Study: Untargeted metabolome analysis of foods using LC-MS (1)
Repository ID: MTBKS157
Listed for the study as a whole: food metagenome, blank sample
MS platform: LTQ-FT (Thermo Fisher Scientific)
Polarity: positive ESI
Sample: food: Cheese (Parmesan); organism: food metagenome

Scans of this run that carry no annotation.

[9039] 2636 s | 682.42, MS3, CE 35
{455.390 43; 473.459 13; 486.367 13; 552.266 49; 566.468 16; 567.313 14; 583.533 53; 654.582 100; 664.792 18; 665.701 23}

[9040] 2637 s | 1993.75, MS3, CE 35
{1884.889 80; 1904.319 27; 1932.056 36; 1948.928 62; 1960.071 30; 1967.144 100; 1983.504 30; 1984.964 29; 1986.094 31; 1987.214 54}

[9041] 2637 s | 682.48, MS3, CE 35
{455.499 31; 524.580 12; 552.253 12; 566.433 15; 568.695 12; 569.639 10; 571.714 16; 583.536 97; 637.853 9; 654.507 100}

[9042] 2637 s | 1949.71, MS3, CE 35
{1833.755 23; 1924.415 23; 1926.001 19; 1928.706 100; 1932.117 21; 1933.030 22; 1938.144 26; 1943.933 36; 1944.919 26; 1948.135 26}

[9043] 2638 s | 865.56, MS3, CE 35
{621.484 4; 702.602 2; 718.624 3; 820.440 3; 837.535 100; 847.730 2; 848.531 4}

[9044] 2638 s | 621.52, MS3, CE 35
{522.428 2; 533.498 3; 534.631 5; 549.718 10; 550.530 11; 577.469 3; 593.463 100; 594.527 6; 603.816 7; 604.589 6}

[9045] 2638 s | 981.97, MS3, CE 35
{850.651 100}

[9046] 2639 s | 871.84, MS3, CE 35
{495.709 29; 528.708 31; 545.885 76; 631.343 36; 638.580 90; 718.154 53; 772.287 100; 805.544 69; 816.795 26; 858.390 77}

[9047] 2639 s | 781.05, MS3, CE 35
{573.925 9; 629.930 12; 665.502 7; 687.469 23; 688.135 6; 696.151 100; 706.347 7; 714.947 23; 715.596 12; 772.373 9}

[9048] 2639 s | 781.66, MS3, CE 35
{573.970 12; 629.865 13; 630.481 17; 687.384 15; 688.016 9; 696.102 100; 696.964 19; 715.258 72; 772.544 21; 773.318 9}

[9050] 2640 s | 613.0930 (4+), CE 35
{660.406 17; 693.390 54; 694.111 20; 719.741 17; 731.903 43; 769.150 18; 774.999 100; 1974.066 16; 1981.977 24; 1988.319 24}

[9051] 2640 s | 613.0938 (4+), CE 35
{693.461 77; 719.677 19; 731.354 23; 732.012 27; 768.841 23; 774.837 100; 776.195 22; 1953.282 18; 1996.808 17; 1997.644 20}

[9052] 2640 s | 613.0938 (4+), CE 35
{604.780 24; 693.597 93; 719.868 29; 731.477 44; 768.690 20; 774.493 47; 775.137 100; 776.081 27; 1929.457 26; 1990.028 28}

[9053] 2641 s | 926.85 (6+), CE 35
{682.450 23; 1887.976 31; 1918.503 26; 1944.908 33; 1948.733 17; 1975.313 18; 1978.729 27; 1982.353 18; 1983.927 100; 1989.608 41}

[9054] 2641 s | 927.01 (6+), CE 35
{1884.296 18; 1920.381 23; 1962.424 13; 1972.389 27; 1975.376 16; 1977.696 100; 1983.615 33; 1987.339 14; 1989.386 12; 1994.467 14}

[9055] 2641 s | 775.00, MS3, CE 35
{584.127 3; 655.062 4; 660.280 6; 661.092 8; 693.444 100; 694.138 19; 695.322 3; 711.491 4; 731.770 4; 758.640 3}

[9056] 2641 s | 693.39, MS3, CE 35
{407.180 13; 450.819 12; 451.833 11; 469.989 12; 484.049 22; 529.581 18; 606.878 12; 642.519 25; 660.594 100; 681.547 16}

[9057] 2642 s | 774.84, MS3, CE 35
{260.313 2; 654.636 2; 660.528 5; 673.432 2; 693.370 100; 694.053 12}

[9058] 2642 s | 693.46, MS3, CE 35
{377.278 33; 530.681 18; 540.666 19; 543.567 26; 606.995 30; 642.625 30; 644.659 17; 648.579 20; 654.706 19; 660.231 100}

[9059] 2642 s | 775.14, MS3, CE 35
{416.630 3; 529.555 3; 530.912 2; 654.785 3; 660.330 2; 693.478 100; 694.295 19; 696.818 2; 731.593 4}

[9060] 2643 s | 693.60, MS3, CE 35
{517.884 19; 529.499 55; 588.710 18; 595.792 21; 607.153 42; 642.764 26; 648.523 23; 654.702 73; 660.621 100; 676.392 17}

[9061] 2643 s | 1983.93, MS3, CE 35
{1871.292 72; 1915.317 52; 1934.920 31; 1938.885 35; 1945.179 41; 1955.748 95; 1961.623 100; 1974.630 32; 1978.554 42; 1981.441 82}

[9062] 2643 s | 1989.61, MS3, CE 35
{1922.812 22; 1926.661 66; 1948.576 79; 1951.863 100; 1957.755 28; 1959.994 22; 1962.451 29; 1976.129 61; 1981.757 87; 1987.100 22}

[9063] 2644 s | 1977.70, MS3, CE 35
{1841.186 28; 1922.319 24; 1940.192 42; 1941.191 25; 1948.132 100; 1950.290 46; 1959.836 35; 1963.994 24; 1970.544 34; 1975.718 48}

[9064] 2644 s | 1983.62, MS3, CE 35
{1863.050 13; 1910.669 54; 1930.177 12; 1940.664 12; 1952.116 17; 1953.888 12; 1954.996 16; 1962.485 100; 1977.438 39; 1979.996 21}

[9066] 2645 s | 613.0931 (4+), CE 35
{529.535 15; 660.403 17; 693.532 67; 719.745 23; 731.344 28; 732.012 18; 769.072 15; 774.948 100; 776.288 21; 1985.092 14}

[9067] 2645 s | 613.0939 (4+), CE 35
{529.515 12; 660.368 15; 693.516 69; 719.720 18; 731.814 36; 768.567 14; 774.849 100; 776.002 14; 904.880 13; 1980.974 12}

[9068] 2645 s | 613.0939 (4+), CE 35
{529.517 11; 660.441 13; 693.455 64; 720.183 11; 731.559 20; 732.238 26; 769.236 11; 775.038 100; 1979.606 13; 1990.364 12}

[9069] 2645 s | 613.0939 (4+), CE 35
{693.654 71; 719.700 19; 731.643 36; 768.815 28; 774.811 100; 775.857 32; 1932.855 26; 1970.342 20; 1974.001 18; 1993.747 27}

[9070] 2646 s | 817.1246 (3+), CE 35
{768.866 21; 774.628 26; 989.939 85; 1039.485 100; 1040.321 28; 1096.990 43; 1153.043 18; 1161.493 41; 1962.879 18; 1995.819 22}
